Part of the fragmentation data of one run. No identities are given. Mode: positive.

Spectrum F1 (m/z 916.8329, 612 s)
BEGIN PEAKS
916.827;1.000
88.113;0.111
605.548;0.024
603.538;0.016
612.608;0.010
575.509;0.007
899.791;0.006
264.268;0.005
59.063;0.005
601.521;0.005
END PEAKS

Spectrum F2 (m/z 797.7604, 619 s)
BEGIN PEAKS
797.751;1.000
524.476;0.377
552.508;0.196
523.473;0.194
551.505;0.087
496.446;0.027
724.704;0.019
580.541;0.015
495.435;0.013
538.492;0.010
579.537;0.007
658.654;0.006
END PEAKS

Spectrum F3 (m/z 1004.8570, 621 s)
BEGIN PEAKS
1004.855;1.000
969.854;0.067
200.225;0.027
974.818;0.022
88.114;0.020
551.518;0.017
100.113;0.015
74.099;0.014
653.534;0.012
629.544;0.012
736.919;0.006
100.125;0.006
END PEAKS

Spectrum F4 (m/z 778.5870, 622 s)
BEGIN PEAKS
116.143;1.000
778.597;0.854
760.795;0.641
743.623;0.433
637.555;0.285
761.625;0.208
743.680;0.137
761.769;0.104
743.644;0.103
693.535;0.099
473.338;0.096
209.010;0.073
761.670;0.069
743.592;0.069
221.055;0.056
461.299;0.027
74.094;0.011
END PEAKS

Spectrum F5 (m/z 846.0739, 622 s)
BEGIN PEAKS
758.558;1.000
758.587;0.293
184.075;0.257
828.784;0.136
265.277;0.116
102.126;0.024
88.113;0.022
END PEAKS

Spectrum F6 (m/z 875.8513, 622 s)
BEGIN PEAKS
602.519;1.000
576.503;0.975
578.518;0.885
601.515;0.739
575.499;0.707
577.514;0.705
858.758;0.564
604.530;0.186
603.536;0.145
263.236;0.103
840.750;0.100
872.993;0.076
265.252;0.059
313.274;0.054
339.289;0.041
574.489;0.039
264.240;0.036
239.236;0.035
END PEAKS

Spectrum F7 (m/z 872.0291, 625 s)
BEGIN PEAKS
784.569;1.000
576.526;0.905
573.472;0.760
598.487;0.388
853.832;0.348
576.505;0.286
574.473;0.285
527.460;0.273
798.770;0.224
784.620;0.222
575.490;0.190
574.490;0.190
575.507;0.095
545.482;0.093
123.123;0.088
END PEAKS

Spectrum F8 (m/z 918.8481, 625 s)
BEGIN PEAKS
918.846;1.000
88.114;0.111
264.269;0.023
614.620;0.010
602.518;0.009
59.062;0.008
915.929;0.007
901.961;0.007
603.528;0.007
605.564;0.007
392.387;0.006
573.496;0.006
901.781;0.006
END PEAKS

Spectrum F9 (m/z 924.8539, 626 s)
BEGIN PEAKS
603.535;1.000
577.520;0.786
605.551;0.743
907.776;0.611
623.505;0.562
625.520;0.399
651.535;0.325
627.535;0.297
579.535;0.291
341.306;0.125
287.237;0.101
313.258;0.079
339.290;0.075
269.227;0.069
203.180;0.068
285.222;0.059
337.274;0.056
921.853;0.054
END PEAKS

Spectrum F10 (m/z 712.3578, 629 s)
BEGIN PEAKS
428.376;1.000
467.423;0.464
369.356;0.413
439.382;0.338
695.445;0.283
END PEAKS

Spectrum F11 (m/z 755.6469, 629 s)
BEGIN PEAKS
755.647;1.000
59.065;0.128
369.355;0.109
614.561;0.032
END PEAKS

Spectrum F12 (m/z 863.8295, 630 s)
BEGIN PEAKS
590.524;1.000
576.508;0.812
566.522;0.790
589.521;0.452
565.519;0.444
564.507;0.406
575.503;0.402
604.539;0.262
578.524;0.251
563.506;0.215
562.490;0.179
577.516;0.126
603.534;0.124
561.489;0.079
592.539;0.060
846.764;0.054
591.536;0.029
263.237;0.029
END PEAKS

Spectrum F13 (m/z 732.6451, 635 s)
BEGIN PEAKS
732.654;1.000
184.072;0.253
673.601;0.158
547.338;0.143
369.346;0.137
59.064;0.128
591.564;0.099
60.082;0.051
617.581;0.051
88.115;0.048
END PEAKS

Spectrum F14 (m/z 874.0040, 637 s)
BEGIN PEAKS
576.508;1.000
786.604;0.612
600.507;0.547
575.512;0.421
856.751;0.268
601.527;0.200
602.516;0.171
758.565;0.147
574.497;0.139
184.073;0.120
599.488;0.119
577.511;0.084
599.508;0.078
838.732;0.077
600.539;0.075
574.664;0.074
578.537;0.064
88.112;0.057
END PEAKS

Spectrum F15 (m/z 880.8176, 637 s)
BEGIN PEAKS
880.816;1.000
579.524;0.195
580.532;0.156
578.516;0.149
606.548;0.147
607.549;0.147
581.535;0.142
577.513;0.078
605.542;0.076
582.543;0.046
583.543;0.021
604.541;0.021
576.506;0.019
609.573;0.009
553.511;0.008
863.804;0.008
552.503;0.005
575.504;0.005
END PEAKS

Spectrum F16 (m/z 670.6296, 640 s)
BEGIN PEAKS
371.359;1.000
372.362;0.895
670.632;0.818
370.356;0.636
373.367;0.254
369.356;0.127
245.221;0.043
148.120;0.032
162.135;0.031
161.132;0.028
260.244;0.027
147.119;0.027
234.232;0.023
135.117;0.023
288.274;0.022
243.212;0.022
136.120;0.021
289.280;0.021
END PEAKS

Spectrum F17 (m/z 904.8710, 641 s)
BEGIN PEAKS
605.550;1.000
603.534;0.700
607.562;0.246
631.565;0.238
604.539;0.229
602.522;0.184
577.519;0.177
606.556;0.131
887.803;0.104
575.505;0.076
601.518;0.051
630.557;0.026
579.529;0.020
901.939;0.018
869.791;0.015
265.253;0.014
580.539;0.012
576.509;0.012
END PEAKS

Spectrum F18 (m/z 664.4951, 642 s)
BEGIN PEAKS
369.350;1.000
608.402;0.962
496.258;0.638
563.402;0.432
664.492;0.393
647.448;0.364
629.539;0.326
496.298;0.290
647.414;0.265
607.378;0.256
577.421;0.250
552.341;0.245
102.126;0.237
184.074;0.212
551.315;0.183
495.268;0.174
551.353;0.122
233.184;0.079
END PEAKS

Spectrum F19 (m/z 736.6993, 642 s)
BEGIN PEAKS
88.113;1.000
701.585;0.166
88.076;0.163
179.001;0.086
701.560;0.054
431.279;0.051
719.594;0.022
194.987;0.017
184.077;0.011
END PEAKS

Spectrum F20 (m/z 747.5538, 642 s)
BEGIN PEAKS
747.562;1.000
319.194;0.288
369.354;0.283
379.216;0.074
147.117;0.019
161.132;0.015
257.229;0.013
149.129;0.013
337.208;0.011
217.201;0.011
135.118;0.010
233.228;0.010
259.237;0.009
215.183;0.008
745.212;0.008
203.177;0.007
243.211;0.007
287.265;0.007
END PEAKS

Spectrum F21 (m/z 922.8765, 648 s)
BEGIN PEAKS
922.870;1.000
577.521;0.357
623.511;0.111
905.753;0.100
649.517;0.098
579.535;0.089
88.113;0.087
575.504;0.080
605.551;0.074
625.519;0.057
603.553;0.035
887.746;0.029
835.606;0.029
601.537;0.028
601.502;0.023
339.288;0.021
665.585;0.021
919.867;0.020
END PEAKS

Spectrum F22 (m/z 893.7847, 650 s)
BEGIN PEAKS
594.553;1.000
592.538;0.805
606.551;0.789
620.565;0.704
593.547;0.583
578.524;0.409
591.533;0.379
605.553;0.365
619.568;0.292
577.522;0.249
565.556;0.172
566.522;0.120
858.708;0.100
828.665;0.094
580.547;0.082
579.534;0.058
876.727;0.044
607.565;0.043
END PEAKS

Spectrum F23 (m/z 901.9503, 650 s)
BEGIN PEAKS
602.524;1.000
604.538;0.721
603.534;0.579
601.516;0.514
884.794;0.180
884.768;0.162
600.503;0.157
786.623;0.109
604.573;0.108
786.589;0.103
628.538;0.065
884.722;0.064
884.898;0.064
578.512;0.062
600.484;0.058
814.607;0.049
623.505;0.043
577.523;0.042
END PEAKS

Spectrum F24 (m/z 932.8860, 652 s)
BEGIN PEAKS
633.578;1.000
603.536;0.934
631.566;0.865
635.594;0.784
634.589;0.354
605.551;0.349
632.570;0.340
602.526;0.249
659.597;0.222
630.556;0.202
915.832;0.179
577.519;0.132
604.539;0.132
607.564;0.096
601.516;0.091
629.552;0.081
608.566;0.065
575.504;0.060
END PEAKS

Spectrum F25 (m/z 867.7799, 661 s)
BEGIN PEAKS
867.788;1.000
580.538;0.247
579.533;0.107
END PEAKS

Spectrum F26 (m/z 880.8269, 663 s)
BEGIN PEAKS
880.826;1.000
579.534;0.595
607.563;0.362
551.502;0.074
593.547;0.022
635.606;0.017
535.533;0.015
600.505;0.013
724.693;0.012
605.559;0.011
578.519;0.010
581.530;0.010
606.548;0.009
599.502;0.008
580.528;0.008
551.470;0.008
581.551;0.008
523.463;0.007
END PEAKS

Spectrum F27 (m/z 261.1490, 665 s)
BEGIN PEAKS
98.976;1.000
159.001;0.438
99.977;0.267
201.065;0.221
200.939;0.220
141.045;0.185
140.006;0.158
135.115;0.142
159.967;0.140
140.995;0.132
159.028;0.112
55.989;0.067
160.035;0.054
141.008;0.040
242.976;0.035
159.995;0.028
159.043;0.028
END PEAKS

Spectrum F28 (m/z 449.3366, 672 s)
BEGIN PEAKS
449.339;1.000
59.063;0.458
88.116;0.102
431.343;0.058
84.081;0.034
END PEAKS

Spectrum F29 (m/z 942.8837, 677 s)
BEGIN PEAKS
942.874;1.000
645.615;0.689
925.858;0.267
643.602;0.137
647.636;0.112
619.601;0.106
599.502;0.070
641.589;0.043
669.620;0.042
593.585;0.030
621.615;0.030
601.517;0.030
617.586;0.027
627.531;0.025
629.550;0.014
603.534;0.008
857.776;0.008
369.347;0.008
END PEAKS

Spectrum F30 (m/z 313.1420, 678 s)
BEGIN PEAKS
149.024;1.000
91.055;0.725
205.087;0.230
313.145;0.202
296.187;0.094
269.037;0.093
105.029;0.077
296.226;0.035
65.042;0.033
253.046;0.032
239.114;0.031
296.205;0.026
253.076;0.024
88.115;0.024
128.034;0.023
121.027;0.022
226.990;0.020
268.988;0.017
END PEAKS

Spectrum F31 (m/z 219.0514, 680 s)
BEGIN PEAKS
98.976;1.000
159.033;0.327
158.997;0.134
54.988;0.066
200.926;0.063
116.986;0.034
71.965;0.029
133.980;0.029
71.953;0.016
END PEAKS

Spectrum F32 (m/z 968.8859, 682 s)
BEGIN PEAKS
968.878;1.000
951.870;0.152
647.634;0.114
621.617;0.077
671.631;0.052
619.605;0.047
695.630;0.045
667.596;0.036
669.619;0.034
622.615;0.025
623.625;0.023
369.352;0.020
653.556;0.020
645.618;0.018
883.780;0.015
883.735;0.015
619.631;0.012
627.535;0.012
END PEAKS

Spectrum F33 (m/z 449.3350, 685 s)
BEGIN PEAKS
59.064;1.000
102.124;0.119
405.108;0.095
88.115;0.074
END PEAKS

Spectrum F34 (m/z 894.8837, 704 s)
BEGIN PEAKS
621.617;1.000
894.889;0.569
593.585;0.259
877.861;0.128
551.500;0.085
579.531;0.084
649.655;0.072
809.599;0.046
575.510;0.042
829.675;0.032
523.469;0.028
829.644;0.022
621.510;0.022
859.695;0.021
565.553;0.020
812.621;0.020
877.723;0.019
807.585;0.018
END PEAKS

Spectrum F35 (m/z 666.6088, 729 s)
BEGIN PEAKS
369.353;1.000
631.535;0.036
243.211;0.025
161.133;0.024
649.527;0.023
147.118;0.021
257.227;0.016
184.074;0.013
203.179;0.012
649.582;0.011
189.163;0.011
215.177;0.011
135.117;0.011
229.194;0.010
233.230;0.010
END PEAKS

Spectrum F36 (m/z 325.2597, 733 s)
BEGIN PEAKS
88.113;1.000
325.262;0.782
238.156;0.178
242.185;0.176
264.996;0.153
223.106;0.109
224.176;0.085
208.167;0.065
264.975;0.046
84.083;0.043
308.259;0.041
283.175;0.040
196.141;0.040
242.150;0.037
224.115;0.035
102.131;0.033
307.221;0.033
196.111;0.033
END PEAKS

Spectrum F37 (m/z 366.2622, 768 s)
BEGIN PEAKS
279.093;1.000
88.113;0.514
366.261;0.160
201.046;0.118
223.107;0.020
102.128;0.018
349.200;0.012
283.172;0.011
324.193;0.011
181.063;0.010
END PEAKS

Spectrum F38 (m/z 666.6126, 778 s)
BEGIN PEAKS
369.352;1.000
666.619;0.320
631.537;0.036
184.073;0.028
649.555;0.026
233.228;0.022
175.148;0.020
147.117;0.020
165.162;0.019
161.132;0.019
243.212;0.019
135.119;0.017
649.460;0.016
259.245;0.015
257.228;0.013
287.278;0.012
229.196;0.010
END PEAKS

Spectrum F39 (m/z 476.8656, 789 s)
BEGIN PEAKS
416.984;1.000
88.113;0.690
END PEAKS

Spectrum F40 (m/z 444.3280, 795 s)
BEGIN PEAKS
444.333;1.000
427.309;0.561
427.381;0.521
315.181;0.358
185.117;0.339
315.251;0.102
102.129;0.095
297.241;0.080
88.113;0.064
139.112;0.061
121.064;0.051
133.088;0.047
165.092;0.042
277.218;0.032
121.098;0.029
203.123;0.027
89.060;0.027
227.057;0.021
END PEAKS

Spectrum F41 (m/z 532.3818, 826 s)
BEGIN PEAKS
515.413;1.000
532.385;0.562
329.216;0.325
143.016;0.222
515.353;0.100
403.233;0.041
115.022;0.029
347.225;0.024
55.020;0.023
161.027;0.022
277.221;0.022
89.006;0.019
88.113;0.014
177.112;0.012
321.243;0.011
END PEAKS

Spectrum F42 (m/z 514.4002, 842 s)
BEGIN PEAKS
413.266;1.000
88.113;0.994
371.161;0.243
END PEAKS

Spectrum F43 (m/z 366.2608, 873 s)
BEGIN PEAKS
279.094;1.000
88.113;0.454
201.045;0.115
223.106;0.025
282.183;0.013
102.129;0.013
203.051;0.013
278.216;0.013
END PEAKS

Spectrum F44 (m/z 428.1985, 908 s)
BEGIN PEAKS
102.128;1.000
428.199;0.625
88.113;0.556
271.151;0.138
338.859;0.087
100.111;0.076
367.946;0.064
264.953;0.064
323.958;0.060
367.954;0.054
356.860;0.053
271.162;0.046
247.893;0.044
238.981;0.039
367.893;0.032
323.927;0.030
307.890;0.029
299.145;0.029
END PEAKS

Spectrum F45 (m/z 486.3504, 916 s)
BEGIN PEAKS
486.352;1.000
88.113;0.379
399.254;0.067
102.132;0.042
59.063;0.016
269.108;0.016
426.064;0.013
132.136;0.007
426.045;0.007
END PEAKS

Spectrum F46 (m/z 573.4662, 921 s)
BEGIN PEAKS
573.466;1.000
59.063;0.194
453.186;0.076
413.267;0.039
513.192;0.037
415.282;0.033
538.331;0.025
556.432;0.019
529.193;0.019
513.230;0.019
412.349;0.011
88.114;0.009
END PEAKS

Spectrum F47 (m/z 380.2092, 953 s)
BEGIN PEAKS
102.128;1.000
279.093;0.934
259.939;0.397
363.320;0.197
88.114;0.177
317.965;0.103
338.970;0.103
256.963;0.100
201.050;0.088
195.119;0.084
363.201;0.079
60.084;0.077
319.881;0.074
319.996;0.074
234.908;0.054
297.179;0.054
339.162;0.053
281.115;0.049
END PEAKS

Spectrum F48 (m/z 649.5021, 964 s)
BEGIN PEAKS
562.402;1.000
649.504;0.348
88.113;0.162
552.482;0.015
END PEAKS

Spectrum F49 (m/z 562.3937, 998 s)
BEGIN PEAKS
562.399;1.000
88.114;0.199
502.105;0.060
504.198;0.036
545.361;0.031
502.192;0.029
482.392;0.026
414.268;0.024
413.267;0.024
424.075;0.023
102.129;0.018
467.386;0.016
544.409;0.014
520.216;0.013
485.233;0.013
166.084;0.011
359.170;0.011
501.859;0.010
END PEAKS

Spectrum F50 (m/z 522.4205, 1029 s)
BEGIN PEAKS
132.138;1.000
522.422;0.188
325.113;0.066
86.097;0.048
88.114;0.042
184.073;0.018
102.129;0.018
372.975;0.017
163.059;0.016
145.050;0.016
115.137;0.011
END PEAKS

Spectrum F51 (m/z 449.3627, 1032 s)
BEGIN PEAKS
59.062;1.000
102.128;0.017
88.112;0.016
389.046;0.014
END PEAKS

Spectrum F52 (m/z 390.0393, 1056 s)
BEGIN PEAKS
88.112;1.000
329.890;0.746
329.862;0.700
276.895;0.662
294.913;0.397
264.026;0.396
107.965;0.360
271.936;0.360
355.288;0.339
284.902;0.325
329.968;0.280
349.000;0.240
330.035;0.187
80.949;0.139
286.973;0.087
346.015;0.048
312.916;0.045
312.931;0.045
END PEAKS

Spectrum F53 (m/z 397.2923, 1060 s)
BEGIN PEAKS
397.294;1.000
336.970;0.250
276.948;0.200
88.114;0.117
338.969;0.104
173.041;0.097
232.964;0.079
256.968;0.070
337.090;0.063
285.170;0.061
337.001;0.055
258.939;0.050
102.129;0.044
339.161;0.043
155.033;0.041
216.949;0.037
336.913;0.034
276.918;0.031
END PEAKS

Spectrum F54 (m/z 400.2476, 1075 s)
BEGIN PEAKS
88.113;1.000
400.248;0.661
383.281;0.271
271.155;0.214
165.088;0.031
121.067;0.026
74.098;0.024
133.086;0.017
339.942;0.014
383.239;0.011
END PEAKS

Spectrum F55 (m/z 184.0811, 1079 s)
BEGIN PEAKS
82.999;1.000
124.023;0.893
101.106;0.513
143.055;0.512
101.009;0.497
184.081;0.386
84.082;0.296
125.107;0.170
143.019;0.130
83.020;0.099
143.030;0.056
125.023;0.052
138.094;0.037
59.063;0.036
124.090;0.035
111.003;0.029
124.107;0.017
100.046;0.016
END PEAKS

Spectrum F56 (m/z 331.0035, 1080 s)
BEGIN PEAKS
314.145;1.000
252.996;0.854
98.986;0.822
150.028;0.455
176.987;0.415
149.024;0.330
91.056;0.320
92.060;0.255
312.924;0.195
206.089;0.178
174.996;0.146
211.066;0.133
205.087;0.131
177.003;0.122
294.948;0.095
240.078;0.085
270.912;0.060
254.998;0.059
END PEAKS

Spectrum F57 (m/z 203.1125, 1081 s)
BEGIN PEAKS
82.999;1.000
143.055;0.788
101.009;0.781
203.112;0.397
143.021;0.204
161.063;0.076
161.969;0.051
111.007;0.044
125.026;0.040
144.046;0.038
185.080;0.038
186.112;0.033
101.948;0.032
128.955;0.030
162.004;0.028
161.100;0.028
144.032;0.024
125.012;0.022
END PEAKS

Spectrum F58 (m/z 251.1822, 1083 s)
BEGIN PEAKS
149.023;1.000
251.184;0.602
102.129;0.282
209.182;0.269
177.054;0.231
167.136;0.162
121.029;0.149
233.119;0.146
166.134;0.133
150.068;0.099
205.116;0.090
88.116;0.087
124.088;0.084
149.061;0.083
98.982;0.073
59.053;0.071
209.140;0.065
125.095;0.065
END PEAKS

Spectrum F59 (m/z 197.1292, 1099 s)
BEGIN PEAKS
197.126;1.000
113.035;0.380
155.973;0.309
155.080;0.231
155.117;0.215
111.987;0.196
113.044;0.093
114.952;0.091
154.908;0.081
141.089;0.077
155.990;0.077
114.943;0.077
152.928;0.072
169.144;0.068
95.069;0.063
155.093;0.057
70.959;0.055
179.118;0.052
END PEAKS

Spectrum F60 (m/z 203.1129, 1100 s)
BEGIN PEAKS
82.999;1.000
143.054;0.841
101.008;0.756
203.115;0.271
143.020;0.240
101.950;0.057
101.971;0.056
161.068;0.052
83.997;0.050
85.000;0.043
144.059;0.038
185.117;0.032
119.017;0.026
162.011;0.020
161.105;0.020
111.001;0.017
185.039;0.011
END PEAKS

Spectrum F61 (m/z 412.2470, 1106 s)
BEGIN PEAKS
412.245;1.000
100.113;0.622
88.114;0.179
325.283;0.160
274.939;0.135
83.088;0.130
229.940;0.086
351.895;0.085
352.026;0.077
308.053;0.072
229.958;0.048
325.172;0.041
291.902;0.039
351.931;0.038
273.882;0.038
184.944;0.037
395.387;0.036
368.000;0.035
END PEAKS

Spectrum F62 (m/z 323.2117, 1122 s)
BEGIN PEAKS
262.982;1.000
98.976;0.395
256.965;0.295
202.967;0.242
159.034;0.241
104.993;0.211
158.998;0.152
158.963;0.107
130.931;0.097
159.071;0.089
219.057;0.084
263.032;0.080
99.013;0.074
180.981;0.072
203.023;0.071
218.946;0.063
219.095;0.058
180.076;0.057
END PEAKS

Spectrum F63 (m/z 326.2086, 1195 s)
BEGIN PEAKS
88.113;1.000
309.228;0.796
326.210;0.337
225.130;0.144
165.003;0.123
102.126;0.118
59.052;0.090
171.115;0.084
181.016;0.072
266.150;0.070
225.092;0.064
208.172;0.061
309.170;0.056
84.082;0.054
267.145;0.052
243.137;0.050
242.183;0.050
127.085;0.048
END PEAKS

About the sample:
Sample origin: Mus musculus
Study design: Lipidomics of plasma, kidney, sciatic nerve and retina from control (db/m) and diabetic (db/db) mice. The study compares diabetic with control animals within each tissue to look at microvascular complications.
Material: plasma
Health: diabetic
Genotype: db/db
Enos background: +/+
Dataset: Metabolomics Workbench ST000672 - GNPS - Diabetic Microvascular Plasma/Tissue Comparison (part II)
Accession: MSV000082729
